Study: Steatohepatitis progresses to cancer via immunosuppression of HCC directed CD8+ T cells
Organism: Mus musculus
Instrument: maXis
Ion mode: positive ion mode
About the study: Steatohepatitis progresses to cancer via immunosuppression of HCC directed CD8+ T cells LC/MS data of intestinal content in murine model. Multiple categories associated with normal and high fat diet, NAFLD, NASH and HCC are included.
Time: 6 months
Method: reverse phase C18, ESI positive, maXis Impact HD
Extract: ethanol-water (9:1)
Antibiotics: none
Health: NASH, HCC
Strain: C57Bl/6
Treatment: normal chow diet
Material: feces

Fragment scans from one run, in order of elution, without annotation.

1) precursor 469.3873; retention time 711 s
Ion m/z   abundance
109.075   4
126.970   5
191.062   6
212.085   4
250.062   3
282.283   3
360.307   4
404.189   5
440.074   4
455.268   4
466.537   14
467.333   9
467.541   9
469.385   100

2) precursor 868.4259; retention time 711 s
Ion m/z   abundance
501.373   12
561.394   13
562.389   8
563.366   6
622.408   13
624.389   12
666.401   4
668.378   10
806.432   18
807.432   6
808.427   5
824.448   11
850.421   9
868.428   100

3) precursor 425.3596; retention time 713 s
Ion m/z   abundance
123.079   6
155.014   5
159.013   6
164.113   6
222.019   8
225.164   12
226.954   7
257.110   8
320.864   5
345.312   6
379.390   7
423.286   7
423.375   5
425.359   100

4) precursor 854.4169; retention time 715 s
Ion m/z   abundance
115.077   7
289.170   8
501.369   15
561.389   30
562.384   11
622.393   15
624.391   16
654.365   8
684.395   10
792.415   8
810.419   14
811.426   8
852.559   12
854.414   100

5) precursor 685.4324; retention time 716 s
Ion m/z   abundance
101.121   6
125.952   5
184.075   5
235.160   5
269.209   5
522.089   6
546.568   5
550.524   6
643.288   5
643.304   5
682.431   5
682.505   5
683.492   9
685.433   100

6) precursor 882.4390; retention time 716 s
Ion m/z   abundance
501.372   9
575.414   11
619.388   14
637.419   14
638.392   11
640.427   9
680.419   11
682.411   12
699.431   11
820.445   12
838.449   14
864.433   15
879.545   11
882.446   100

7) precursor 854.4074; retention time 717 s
Ion m/z   abundance
186.079   7
285.275   6
501.370   11
502.374   6
561.396   6
562.398   10
563.362   8
622.410   12
623.373   6
624.393   19
792.407   6
810.429   6
851.570   6
854.411   100

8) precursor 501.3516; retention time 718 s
Ion m/z   abundance
137.011   10
148.016   10
162.910   7
194.129   8
221.203   6
230.156   8
284.192   7
375.199   8
375.284   12
413.339   7
430.708   8
455.488   10
499.389   7
501.354   100

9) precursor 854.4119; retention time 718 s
Ion m/z   abundance
501.369   10
537.315   9
562.393   22
563.395   12
622.399   12
623.395   10
624.384   22
684.422   11
792.401   17
793.409   14
810.426   12
811.420   14
851.600   12
854.409   100

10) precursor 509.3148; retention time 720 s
Ion m/z   abundance
101.075   13
167.147   10
174.069   10
186.912   12
229.136   10
252.883   10
287.282   13
324.904   14
328.133   10
410.310   10
461.261   11
464.859   10
507.247   13
509.315   100

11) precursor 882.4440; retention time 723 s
Ion m/z   abundance
501.370   11
559.375   11
562.383   14
576.416   10
592.444   8
636.422   8
637.412   10
638.400   14
680.407   9
820.446   15
838.451   10
879.596   12
880.567   10
882.446   100

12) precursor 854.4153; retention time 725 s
Ion m/z   abundance
162.101   8
283.016   8
561.394   22
606.379   8
609.378   7
622.425   15
624.399   15
669.383   15
790.394   8
792.416   21
837.401   9
846.936   8
852.400   10
854.411   100

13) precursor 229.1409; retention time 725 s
Ion m/z   abundance
119.987   3
149.083   16
152.110   9
160.970   5
190.089   7
200.965   5
211.123   4
229.140   100

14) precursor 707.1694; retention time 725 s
Ion m/z   abundance
184.071   2
225.046   3
281.050   2
285.005   2
299.059   2
356.074   2
357.071   2
359.030   2
372.090   2
373.097   2
395.348   2
448.124   2
705.482   2
707.168   100

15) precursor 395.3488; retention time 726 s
Ion m/z   abundance
109.094   11
112.121   8
115.971   7
149.131   7
202.129   12
209.077   8
233.964   7
241.271   7
264.270   8
282.812   7
351.819   9
381.364   9
393.209   7
395.351   100

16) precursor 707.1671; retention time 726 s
Ion m/z   abundance
223.061   2
225.062   2
285.018   1
355.062   2
357.065   1
371.099   1
372.098   2
373.099   4
446.115   1
447.116   2
703.554   1
704.210   1
705.504   2
707.167   100

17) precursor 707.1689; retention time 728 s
Ion m/z   abundance
149.047   2
184.076   1
225.041   2
226.064   1
301.064   2
355.069   1
357.068   2
371.102   2
373.101   2
447.117   2
566.551   2
703.549   1
705.502   2
707.168   100

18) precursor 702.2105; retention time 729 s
Ion m/z   abundance
223.062   32
225.045   44
285.012   24
299.061   51
355.067   43
356.089   20
359.029   43
371.102   64
429.074   26
445.117   25
559.471   100
560.481   53
700.490   54
700.553   23

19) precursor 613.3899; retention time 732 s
Ion m/z   abundance
226.873   11
266.214   20
309.216   9
335.149   9
456.357   9
507.409   9
513.206   10
571.367   19
596.438   9
597.476   10
610.346   12
610.478   9
611.508   11
613.390   100

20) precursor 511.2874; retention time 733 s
Ion m/z   abundance
142.023   9
142.938   100
144.930   16
160.949   16
165.126   9
256.231   12
280.262   9
454.236   11
466.389   8
467.337   9
491.330   8
509.330   26
509.466   29
511.286   63

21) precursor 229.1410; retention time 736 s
Ion m/z   abundance
90.978    12
109.085   13
119.973   7
211.124   10
229.140   100

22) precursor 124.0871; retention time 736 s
Ion m/z   abundance
123.056   2
123.092   17
123.118   2
124.010   1
124.043   14
124.087   100

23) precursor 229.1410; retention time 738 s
Ion m/z   abundance
133.100   8
184.860   8
184.886   18
188.983   8
229.141   100

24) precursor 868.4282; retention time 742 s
Ion m/z   abundance
501.369   7
561.387   11
562.389   8
622.407   7
623.419   5
624.390   6
668.382   3
806.427   10
807.434   4
824.433   6
825.441   3
850.410   3
865.603   3
868.428   100

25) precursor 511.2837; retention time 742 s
Ion m/z   abundance
98.070    7
142.896   7
142.909   5
142.939   100
147.120   8
155.051   5
160.949   22
178.960   6
211.063   5
441.329   9
454.305   6
508.573   14
509.455   6
511.289   18

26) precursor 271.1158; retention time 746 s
Ion m/z   abundance
85.100    9
135.004   8
144.070   12
148.085   8
173.106   8
197.176   16
201.067   4
230.142   15
254.248   7
271.115   100

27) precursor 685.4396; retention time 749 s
Ion m/z   abundance
399.284   5
423.084   9
474.956   6
523.474   5
547.477   18
548.466   15
628.157   6
641.485   6
681.529   6
682.536   9
683.352   6
683.388   6
683.465   19
685.439   100

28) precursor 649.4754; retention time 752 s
Ion m/z   abundance
164.922   4
236.944   4
254.956   8
264.843   7
509.457   38
510.458   8
511.465   6
525.230   4
631.468   5
646.515   9
647.428   8
647.485   13
647.527   9
649.476   100

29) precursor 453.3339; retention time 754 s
Ion m/z   abundance
142.120   7
187.037   37
188.046   6
197.138   6
205.047   6
223.130   6
284.809   7
406.227   9
408.013   6
436.355   9
451.170   6
451.276   6
451.372   5
453.330   100

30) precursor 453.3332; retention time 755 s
Ion m/z   abundance
81.034    8
187.038   44
188.044   12
198.095   8
205.048   7
249.138   7
254.883   7
285.118   6
406.978   11
408.730   11
450.376   12
451.081   9
451.328   12
453.329   100

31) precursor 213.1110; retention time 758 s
Ion m/z   abundance
129.052   5
153.051   13
213.112   100

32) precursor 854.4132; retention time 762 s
Ion m/z   abundance
501.365   15
561.382   14
562.402   7
624.386   10
668.403   6
670.388   7
684.405   10
792.406   14
793.419   9
810.418   8
836.384   7
850.585   6
852.559   6
854.413   100

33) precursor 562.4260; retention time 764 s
Ion m/z   abundance
294.114   7
295.124   4
308.128   16
309.130   3
322.143   4
378.210   6
476.318   5
546.383   3
548.396   3
559.133   4
559.378   4
559.517   8
560.520   6
562.426   100

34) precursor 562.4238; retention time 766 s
Ion m/z   abundance
121.101   6
184.882   5
278.119   5
308.129   20
309.130   6
309.190   5
378.205   8
462.295   7
548.416   6
559.129   11
559.383   12
559.513   12
560.517   9
562.423   100

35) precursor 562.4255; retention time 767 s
Ion m/z   abundance
264.261   7
268.133   6
292.138   6
294.104   9
308.130   8
406.236   10
448.280   8
542.496   7
547.404   10
549.409   14
559.517   16
560.127   6
560.519   16
562.430   100

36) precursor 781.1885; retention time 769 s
Ion m/z   abundance
165.090   3
184.075   8
223.061   3
286.012   5
299.061   6
300.057   3
355.069   3
356.081   6
371.103   7
373.098   4
467.801   3
778.559   5
779.620   3
781.186   100

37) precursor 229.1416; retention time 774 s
Ion m/z   abundance
129.972   8
135.070   11
145.959   7
183.981   12
189.111   12
229.140   100

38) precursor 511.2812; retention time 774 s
Ion m/z   abundance
142.938   100
144.932   9
155.008   7
160.948   5
215.176   5
301.032   4
336.808   5
424.800   7
426.793   5
448.072   6
469.267   5
482.829   5
489.813   5
511.280   12

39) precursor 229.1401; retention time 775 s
Ion m/z   abundance
84.080    8
106.945   4
138.985   7
149.094   5
163.964   8
171.103   7
172.096   10
184.884   8
189.116   10
229.141   100

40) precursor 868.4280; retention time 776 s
Ion m/z   abundance
501.372   17
504.357   7
561.391   11
562.396   13
563.397   8
622.407   17
624.388   13
668.384   8
684.400   5
806.425   15
807.436   14
824.435   12
825.439   12
868.431   100

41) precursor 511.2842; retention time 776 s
Ion m/z   abundance
142.938   100
144.938   5
150.976   5
160.951   15
192.140   5
205.122   5
209.067   6
308.812   5
353.179   5
489.797   8
492.518   5
508.573   5
509.494   5
511.283   30

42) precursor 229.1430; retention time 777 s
Ion m/z   abundance
145.951   9
148.086   4
162.099   8
163.967   5
182.893   7
186.977   7
229.141   100

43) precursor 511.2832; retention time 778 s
Ion m/z   abundance
142.938   100
160.948   8
264.269   15
327.819   5
384.158   5
407.816   5
433.345   7
468.272   5
474.456   7
486.218   5
492.485   5
508.549   11
508.593   15
511.285   9

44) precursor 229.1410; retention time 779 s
Ion m/z   abundance
119.973   17
163.962   9
172.085   9
173.072   9
184.901   5
188.982   5
189.118   6
229.141   100

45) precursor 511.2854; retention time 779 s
Ion m/z   abundance
142.938   100
143.937   3
184.077   5
228.798   4
236.236   4
252.266   5
261.131   5
264.265   4
468.964   4
492.482   15
493.490   4
508.323   4
508.560   4
511.281   16

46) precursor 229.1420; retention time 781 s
Ion m/z   abundance
90.976    7
119.976   10
121.976   5
144.996   8
146.956   4
163.975   9
178.985   5
181.986   8
184.881   6
188.906   3
229.140   100

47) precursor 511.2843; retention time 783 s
Ion m/z   abundance
142.936   100
160.951   12
161.953   9
162.944   18
201.166   9
262.860   10
264.242   7
264.270   10
289.208   9
433.266   9
492.485   16
508.420   11
508.577   9
511.286   65

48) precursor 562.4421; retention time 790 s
Ion m/z   abundance
202.128   3
334.241   2
520.373   2
548.407   12
549.404   3
559.130   2
559.374   3
559.483   6
559.515   11
560.129   2
560.403   2
560.481   4
560.516   4
562.442   100

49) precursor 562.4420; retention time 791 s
Ion m/z   abundance
202.120   3
320.227   2
520.369   3
548.412   15
549.411   8
550.411   3
559.387   2
559.473   6
559.513   10
560.129   2
560.386   2
560.456   2
560.527   4
562.442   100

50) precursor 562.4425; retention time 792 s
Ion m/z   abundance
174.090   8
188.106   15
202.123   25
282.274   7
310.332   10
327.243   7
505.391   7
520.372   9
548.412   41
549.413   24
559.141   11
559.479   14
559.520   29
562.438   100

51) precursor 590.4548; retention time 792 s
Ion m/z   abundance
123.054   3
174.093   4
188.107   5
202.123   14
216.140   4
217.145   3
383.182   4
546.394   3
574.425   20
575.411   8
576.429   5
587.532   7
588.449   5
590.456   100

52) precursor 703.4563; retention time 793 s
Ion m/z   abundance
95.085    2
427.257   2
458.266   2
492.503   2
561.489   8
562.489   3
590.324   2
671.186   2
683.480   2
699.484   2
700.432   2
700.502   9
701.529   7
703.455   100

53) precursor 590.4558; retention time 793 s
Ion m/z   abundance
188.102   3
202.124   4
203.129   5
217.149   7
324.159   3
530.403   3
546.395   8
574.427   27
575.435   9
576.432   3
587.509   4
587.549   6
588.567   4
590.456   100

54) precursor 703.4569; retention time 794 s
Ion m/z   abundance
165.091   3
177.158   3
298.121   3
428.250   3
447.348   3
500.308   3
561.490   19
561.550   4
562.496   12
699.490   5
700.491   9
701.504   4
701.551   5
703.453   100

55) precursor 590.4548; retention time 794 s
Ion m/z   abundance
115.155   6
174.091   5
188.108   7
202.121   14
216.138   6
546.394   10
574.427   30
575.432   10
576.410   7
587.491   9
587.554   15
588.441   6
588.553   10
590.456   100

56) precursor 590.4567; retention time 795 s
Ion m/z   abundance
202.125   9
511.265   4
512.594   5
547.390   5
574.427   20
575.427   11
576.425   5
587.467   3
587.545   20
587.603   4
588.453   8
588.557   15
588.905   4
590.456   100

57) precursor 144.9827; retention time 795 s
Ion m/z   abundance
103.051   9
121.965   100
123.966   5
128.964   10
131.959   19
144.984   86

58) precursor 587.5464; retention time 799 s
Ion m/z   abundance
153.124   4
187.099   3
202.123   3
203.132   4
336.161   4
422.475   3
574.412   13
575.434   6
579.269   3
584.500   14
585.442   3
585.493   13
585.529   9
587.548   100

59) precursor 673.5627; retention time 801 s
Ion m/z   abundance
94.075    3
132.104   5
139.916   3
216.139   3
291.219   3
372.236   4
454.975   3
590.468   3
655.570   4
670.430   4
670.485   7
670.533   7
671.510   3
673.565   100

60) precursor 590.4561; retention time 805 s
Ion m/z   abundance
164.920   4
294.111   6
295.120   5
308.130   8
350.178   5
392.224   4
574.429   3
575.430   4
576.445   5
587.417   3
587.495   8
587.551   100
588.551   36
590.456   60
